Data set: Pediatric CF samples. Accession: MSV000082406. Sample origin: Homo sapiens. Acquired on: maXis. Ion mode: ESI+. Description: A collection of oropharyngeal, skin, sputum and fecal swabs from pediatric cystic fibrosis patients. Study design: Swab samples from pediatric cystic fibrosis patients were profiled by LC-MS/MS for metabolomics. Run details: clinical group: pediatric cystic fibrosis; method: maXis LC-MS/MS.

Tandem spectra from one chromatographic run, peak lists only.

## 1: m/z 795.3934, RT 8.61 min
481.2755 100 / 337.1030 54 / 482.2784 27 / 184.0734 22 / 479.2588 13
483.2856 8 / 338.1083 8 / 480.2620 8 / 293.2082 6 / 601.3144 4

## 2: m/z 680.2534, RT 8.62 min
365.1336 100 / 337.1033 59 / 366.1373 15 / 338.1038 10 / 367.1385 6
262.9917 2 / 677.4419 2

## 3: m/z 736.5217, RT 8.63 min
556.4564 100 / 557.4536 38 / 184.0713 32 / 538.4452 23 / 574.4644 16
172.0963 14 / 190.1076 10 / 154.0869 10 / 558.4681 6 / 575.4778 6

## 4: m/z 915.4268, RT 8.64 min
601.3107 100 / 602.3148 27 / 309.2774 18 / 603.3105 6 / 133.0835 3
576.2952 2

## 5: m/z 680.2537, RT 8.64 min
365.1343 100 / 337.1028 56 / 366.1366 22 / 338.1078 13 / 367.1422 3
613.4020 3

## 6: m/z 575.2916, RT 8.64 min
262.9944 100 / 180.9887 51 / 365.1351 36 / 337.0959 30 / 234.9985 30
383.2007 21 / 198.9976 12 / 575.2930 11 / 162.9778 11 / 152.9938 10

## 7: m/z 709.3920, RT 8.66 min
365.1339 100 / 366.1366 28 / 184.0728 20 / 133.0869 14 / 546.4713 10
207.1067 10 / 367.1359 9 / 186.0737 9 / 164.0780 8 / 337.0997 8

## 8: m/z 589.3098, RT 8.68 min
589.3088 100 / 397.2173 59 / 143.0328 46 / 379.2115 39 / 337.1085 23
227.0886 18 / 171.0297 18 / 323.1428 17 / 245.0968 16 / 533.2513 16

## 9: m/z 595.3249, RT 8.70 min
262.9956 100 / 180.9907 73 / 235.0007 36 / 319.0575 25 / 99.0073 24
199.0009 22 / 237.0501 18 / 162.9781 16 / 244.9831 15 / 87.0466 13

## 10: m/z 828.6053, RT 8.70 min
309.2792 100 / 310.2806 29 / 133.0845 17 / 828.5981 12 / 184.0733 6
811.5804 6 / 177.1154 5 / 353.3049 4 / 185.0752 4 / 812.5781 3

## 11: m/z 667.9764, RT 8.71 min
283.2621 100 / 175.1346 40 / 177.1142 38 / 233.1755 37 / 365.1366 28
215.1438 25 / 133.0848 24 / 337.1051 24 / 186.1223 22 / 147.0472 21

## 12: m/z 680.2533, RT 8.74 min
365.1348 100 / 337.1051 45 / 366.1374 22 / 338.1069 12 / 678.4364 3

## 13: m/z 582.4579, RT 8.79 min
283.2617 100 / 284.2623 23 / 375.1313 10 / 337.1105 9 / 264.2658 7
264.9919 6 / 197.0905 6 / 216.9921 6 / 116.0630 6 / 201.1628 5

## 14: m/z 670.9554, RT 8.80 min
670.9577 100 / 447.2892 32 / 389.2488 29 / 563.3714 28 / 233.1741 23
117.0902 23 / 505.3329 21 / 115.0743 17 / 175.1305 15 / 283.2589 15

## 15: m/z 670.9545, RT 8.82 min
670.9552 100 / 175.1301 38 / 447.2964 31 / 563.3694 26 / 365.1394 25
291.2213 20 / 117.0945 19 / 337.1050 18 / 389.2484 18 / 186.1211 17

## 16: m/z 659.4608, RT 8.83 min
657.4509 100 / 659.4657 18 / 233.1758 13 / 447.2935 11 / 621.4779 10
117.0919 8 / 175.1369 7 / 233.0862 7 / 564.3754 6 / 423.1914 6

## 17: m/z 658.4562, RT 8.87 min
658.4545 100 / 97.0634 16 / 337.1118 15 / 181.1223 14 / 115.0747 14
279.0099 13 / 233.1891 11 / 655.4442 11 / 233.0794 10 / 319.1944 10

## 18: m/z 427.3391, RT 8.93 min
427.3404 100 / 145.1020 12 / 121.1005 10 / 147.1103 10 / 408.3712 9
173.1346 9 / 287.2021 8 / 148.1551 8 / 135.1154 8 / 149.1323 7

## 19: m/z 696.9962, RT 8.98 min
117.0918 100 / 233.1726 94 / 175.1314 89 / 367.0669 59 / 423.1230 40
157.1230 37 / 291.2170 36 / 505.3340 33 / 215.1444 32 / 563.3706 29

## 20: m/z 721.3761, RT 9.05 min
721.3753 100 / 184.0716 85 / 337.1035 21 / 719.4666 17 / 533.3038 15
365.1306 11 / 185.0785 10 / 199.1302 7 / 719.3806 7 / 411.3764 6

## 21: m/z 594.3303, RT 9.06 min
594.3304 100 / 537.2626 75 / 538.2674 29 / 481.2014 22 / 463.1905 15
391.2074 14 / 482.2118 12 / 464.1966 12 / 365.1263 8 / 113.0607 8

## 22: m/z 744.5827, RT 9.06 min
184.0728 100 / 365.1333 17 / 605.5418 14 / 337.1057 9 / 603.5222 9
177.1113 8 / 601.5160 7 / 742.4534 7 / 133.0863 7 / 742.5824 6

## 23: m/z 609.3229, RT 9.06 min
609.3234 100 / 327.2278 61 / 553.2678 41 / 309.2757 21 / 395.3665 18
479.2605 17 / 507.2571 17 / 413.3754 13 / 328.2229 10 / 497.1996 9

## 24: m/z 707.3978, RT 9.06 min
365.1342 100 / 184.0721 92 / 707.3953 64 / 705.3857 45 / 705.5045 34
337.1038 29 / 366.1378 22 / 185.0736 14 / 705.4471 12 / 367.1437 11

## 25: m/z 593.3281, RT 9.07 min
593.3287 100 / 537.2665 31 / 538.2678 13 / 463.1882 11 / 591.4006 9
279.1604 8 / 113.0607 8 / 591.3179 7 / 239.0069 6 / 199.1346 6

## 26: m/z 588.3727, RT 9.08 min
237.0024 100 / 255.0117 63 / 209.0091 38 / 238.0054 18 / 311.0752 15
165.0165 14 / 210.0084 9 / 190.9996 8 / 227.0200 8 / 224.9992 5

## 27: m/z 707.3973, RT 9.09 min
365.1336 100 / 184.0724 91 / 707.3953 82 / 705.3819 65 / 705.5171 40
366.1310 18 / 337.1020 16 / 651.3354 11 / 185.0737 10 / 225.0711 5

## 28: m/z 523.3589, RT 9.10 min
523.3575 100 / 521.3412 18 / 211.0910 6 / 313.2725 4 / 125.0942 3
309.2904 3 / 310.2771 3 / 297.2772 2 / 121.0982 2 / 164.9194 2

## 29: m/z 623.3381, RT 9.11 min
623.3366 100 / 621.4372 23 / 338.1039 14 / 620.4589 12 / 621.3233 11
620.3955 10 / 521.2687 10 / 621.3958 8 / 449.2129 7 / 293.2169 7

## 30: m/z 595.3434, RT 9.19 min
595.3429 100 / 539.2848 15 / 465.2084 6 / 540.2820 4 / 483.2196 4
593.3380 3 / 199.1340 3 / 493.2723 3 / 257.0271 3 / 259.0330 3

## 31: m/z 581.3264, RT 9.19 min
581.3282 100 / 407.1988 13 / 479.2672 13 / 480.2653 9 / 525.2719 7
305.1384 7 / 507.2497 6 / 545.3362 5 / 425.2019 5 / 423.2035 5

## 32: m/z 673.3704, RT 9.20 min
673.3669 100 / 407.2016 46 / 408.2047 17 / 251.1302 15 / 543.2303 13
279.1250 10 / 671.5078 10 / 184.0759 10 / 101.0586 10 / 671.4518 10

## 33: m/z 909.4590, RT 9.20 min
595.3428 100 / 596.3413 39 / 593.3282 19 / 597.3474 14 / 449.3209 6
907.6359 6 / 337.1015 6 / 906.4560 5 / 594.3344 5 / 600.2933 5

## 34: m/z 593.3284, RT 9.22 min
593.3284 100 / 257.0284 40 / 537.2711 36 / 538.2696 12 / 481.2026 10
591.4423 9 / 199.1331 7 / 491.2556 7 / 463.1985 7 / 519.2607 7

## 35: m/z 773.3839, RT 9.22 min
184.0730 100 / 773.3796 84 / 337.1036 14 / 717.3173 13 / 431.1003 11
527.2333 11 / 487.1740 11 / 365.1399 9 / 177.1112 7 / 291.1750 7

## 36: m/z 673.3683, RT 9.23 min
673.3679 100 / 407.2033 34 / 379.1356 14 / 408.2078 13 / 305.0778 11
184.0722 9 / 279.1260 9 / 435.2016 6 / 323.0774 6 / 365.1356 6

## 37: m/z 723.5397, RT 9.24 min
117.0920 100 / 184.0742 95 / 175.1326 79 / 721.3732 78 / 233.1733 72
542.4436 66 / 215.1435 48 / 291.2206 46 / 157.1220 46 / 447.2943 43

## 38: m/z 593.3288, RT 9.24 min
593.3287 100 / 257.0274 36 / 537.2637 35 / 591.4020 14 / 199.1299 10
337.1061 8 / 539.2729 8 / 258.0267 7 / 157.1251 7 / 139.1146 7

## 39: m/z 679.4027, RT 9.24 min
365.1346 100 / 679.4005 94 / 337.1043 40 / 366.1378 19 / 184.0735 9
677.3916 8 / 338.1083 7 / 677.4450 6 / 309.2774 5 / 677.4846 5

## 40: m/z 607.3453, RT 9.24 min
607.3437 100 / 605.3950 20 / 605.3286 19 / 549.2687 16 / 551.2859 14
365.1372 9 / 477.2093 8 / 551.3413 7 / 550.2771 6 / 477.3421 6

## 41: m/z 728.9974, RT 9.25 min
729.0029 100 / 389.2497 29 / 175.1305 25 / 186.1245 25 / 563.3788 21
233.1753 20 / 339.2901 20 / 215.1443 20 / 117.0916 20 / 505.3316 19

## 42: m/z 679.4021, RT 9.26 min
679.4019 100 / 365.1349 48 / 337.1050 19 / 366.1360 9 / 623.3345 6
338.1026 5 / 184.0747 5 / 624.3395 4 / 549.2546 4 / 229.0325 3

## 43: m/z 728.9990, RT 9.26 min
729.0004 100 / 117.0905 27 / 389.2532 25 / 233.1742 22 / 447.2888 20
505.3414 20 / 563.3766 14 / 215.1425 13 / 175.1307 13 / 184.0750 11

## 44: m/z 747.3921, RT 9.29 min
184.0737 100 / 445.1813 48 / 747.3959 28 / 446.1917 18 / 745.5463 17
417.1874 8 / 365.1459 7 / 605.5406 7 / 326.0251 6 / 239.1494 5

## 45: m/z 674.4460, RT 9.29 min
379.1363 100 / 323.0745 79 / 305.0615 59 / 277.0675 49 / 435.1973 45
333.1336 27 / 407.2008 24 / 365.1350 23 / 337.1053 23 / 295.0807 22

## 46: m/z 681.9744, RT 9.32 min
365.1335 100 / 679.4008 93 / 680.4091 60 / 401.2157 45 / 337.1042 33
345.1516 30 / 366.1388 25 / 271.0826 24 / 289.0886 24 / 197.0078 24

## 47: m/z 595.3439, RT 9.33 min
595.3432 100 / 539.2805 17 / 540.2787 5 / 465.2030 5 / 165.0207 3
257.0278 3 / 133.1043 3 / 309.2849 3 / 199.1348 3 / 195.0147 2

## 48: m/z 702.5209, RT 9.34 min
184.0729 100 / 540.4597 49 / 541.4724 40 / 339.2880 21 / 699.4625 14
174.1112 13 / 522.4471 12 / 311.2604 12 / 340.2952 11 / 138.0934 10

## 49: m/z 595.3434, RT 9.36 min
595.3411 100 / 309.2789 19 / 199.1322 17 / 539.2864 17 / 593.4375 14
175.1503 14 / 483.2191 12 / 593.5070 11 / 208.1096 10 / 269.0990 10

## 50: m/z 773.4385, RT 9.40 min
459.3222 100 / 184.0715 40 / 460.3294 35 / 337.1042 29 / 365.0168 12
133.0877 6 / 383.0209 5 / 207.0995 5 / 338.1132 5 / 366.0181 4

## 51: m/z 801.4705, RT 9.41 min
459.3217 100 / 365.1381 68 / 184.0732 51 / 460.3242 41 / 799.5843 22
366.1377 14 / 337.1068 8 / 262.2461 7 / 297.2719 7 / 798.5562 7

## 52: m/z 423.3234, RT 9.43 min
423.3209 100 / 180.9907 26 / 162.9769 19 / 152.9951 17 / 405.3507 14
122.1105 11 / 163.1136 10 / 95.0865 10 / 222.1579 10 / 198.9949 9

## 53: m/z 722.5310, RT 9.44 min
184.0718 100 / 585.4067 37 / 720.5889 33 / 115.0763 28 / 361.2752 27
133.0849 25 / 177.1124 25 / 722.5230 24 / 157.1220 23 / 687.4541 22

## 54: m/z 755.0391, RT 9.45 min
175.1344 100 / 117.0911 77 / 233.1729 61 / 505.3366 59 / 447.2916 54
291.2178 51 / 184.0729 48 / 361.2760 46 / 407.2921 43 / 752.5511 39

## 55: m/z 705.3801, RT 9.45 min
184.0732 100 / 705.3818 84 / 703.4913 38 / 476.2332 22 / 365.1326 18
361.1723 17 / 339.2919 13 / 701.5198 10 / 540.4568 9 / 702.4559 9

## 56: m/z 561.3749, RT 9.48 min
561.3706 100 / 559.3727 27 / 249.1051 16 / 231.1056 15 / 227.1746 12
133.0824 12 / 138.0978 11 / 255.2297 10 / 111.1207 10 / 447.2661 10

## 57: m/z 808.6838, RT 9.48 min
283.2607 100 / 184.0730 34 / 284.2667 23 / 365.1349 23 / 749.5063 21
133.0860 21 / 808.6775 19 / 806.4378 12 / 249.0696 10 / 746.4771 10

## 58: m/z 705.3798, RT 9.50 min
705.3782 100 / 184.0729 27 / 476.2338 18 / 365.1377 17 / 361.1607 12
133.0840 11 / 649.3149 10 / 362.1656 8 / 447.1991 8 / 339.2852 7

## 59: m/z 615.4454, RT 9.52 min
615.4470 100 / 613.4563 54 / 613.4102 23 / 425.3420 19 / 426.3488 19
221.0431 12 / 319.2213 12 / 224.1758 11 / 310.2787 11 / 149.1489 11

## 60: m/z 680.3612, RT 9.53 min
365.1356 100 / 337.1049 44 / 147.0480 27 / 207.1057 22 / 163.0843 19
366.1347 17 / 177.1108 13 / 338.1121 11 / 89.0608 11 / 251.1320 10
